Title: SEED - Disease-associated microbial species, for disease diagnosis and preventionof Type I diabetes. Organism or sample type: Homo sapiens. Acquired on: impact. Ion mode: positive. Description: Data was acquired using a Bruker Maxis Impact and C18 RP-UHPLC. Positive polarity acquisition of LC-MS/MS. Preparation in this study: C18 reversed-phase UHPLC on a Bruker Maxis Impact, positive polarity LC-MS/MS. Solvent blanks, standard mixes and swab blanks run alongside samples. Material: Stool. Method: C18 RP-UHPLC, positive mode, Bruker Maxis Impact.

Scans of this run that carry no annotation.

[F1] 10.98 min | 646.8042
{"masses": [337.112, 389.255, 226.958, 338.113, 505.344, 621.424, 467.319, 158.968, 447.302, 563.390, 438.798, 409.271, 496.336, 438.306],
 "heights": [999, 101, 85, 77, 71, 65, 60, 58, 57, 53, 46, 43, 40, 38]}

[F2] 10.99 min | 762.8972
{"masses": [226.955, 216.927, 438.295, 525.362, 158.967, 467.320, 737.521, 420.892, 409.271, 496.337, 117.094, 447.307, 175.135, 438.788],
 "heights": [999, 341, 309, 264, 261, 215, 203, 202, 190, 185, 164, 157, 147, 146]}

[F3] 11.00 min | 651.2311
{"masses": [648.455, 648.120, 648.789, 649.123, 649.458, 337.111, 338.114, 647.781],
 "heights": [999, 882, 675, 303, 104, 73, 18, 11]}

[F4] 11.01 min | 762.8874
{"masses": [226.957, 216.926, 438.295, 409.274, 496.340, 158.966, 525.363, 467.818, 496.842, 737.511, 759.201, 759.516, 467.320, 380.257],
 "heights": [999, 537, 413, 324, 290, 268, 263, 225, 218, 212, 209, 198, 194, 185]}

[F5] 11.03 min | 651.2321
{"masses": [648.454, 648.120, 648.789, 649.123, 649.456, 337.111, 338.115],
 "heights": [999, 862, 659, 296, 113, 76, 14]}

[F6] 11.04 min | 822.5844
{"masses": [822.586, 764.543, 764.206, 226.956, 764.873, 765.217, 158.965, 430.929, 265.972, 216.923, 90.980, 243.947, 786.560, 786.062],
 "heights": [999, 139, 95, 72, 61, 35, 23, 23, 22, 21, 19, 18, 15, 14]}

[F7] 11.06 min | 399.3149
{"masses": [399.315, 129.990, 90.978, 397.302, 158.969, 226.952],
 "heights": [999, 208, 53, 38, 33, 25]}

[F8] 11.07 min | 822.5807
{"masses": [822.583, 226.955, 764.203, 764.535, 764.880, 765.214, 216.925, 786.059, 265.965, 362.932, 785.559, 218.927, 354.896, 496.326],
 "heights": [999, 114, 94, 93, 50, 49, 40, 23, 22, 17, 17, 16, 16, 15]}

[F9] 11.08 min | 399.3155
{"masses": [399.314, 129.989, 397.302, 90.979, 265.963, 135.007],
 "heights": [999, 151, 77, 34, 33, 30]}

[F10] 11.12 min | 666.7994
{"masses": [648.120, 648.452, 648.786, 666.793, 226.956, 649.124, 663.477, 158.967, 664.475, 265.963, 256.965, 649.449, 648.037, 90.978],
 "heights": [999, 983, 508, 486, 236, 206, 124, 94, 91, 76, 43, 35, 35, 33]}

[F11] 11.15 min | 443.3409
{"masses": [443.341, 90.978, 179.069, 441.327, 315.108, 107.974],
 "heights": [999, 127, 77, 75, 59, 49]}

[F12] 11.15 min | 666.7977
{"masses": [666.795, 648.119, 648.451, 648.786, 226.955, 663.473, 664.474, 158.967, 649.120, 90.977, 256.970, 129.991, 447.296, 649.464],
 "heights": [999, 884, 820, 413, 381, 287, 197, 193, 88, 87, 68, 64, 54, 52]}
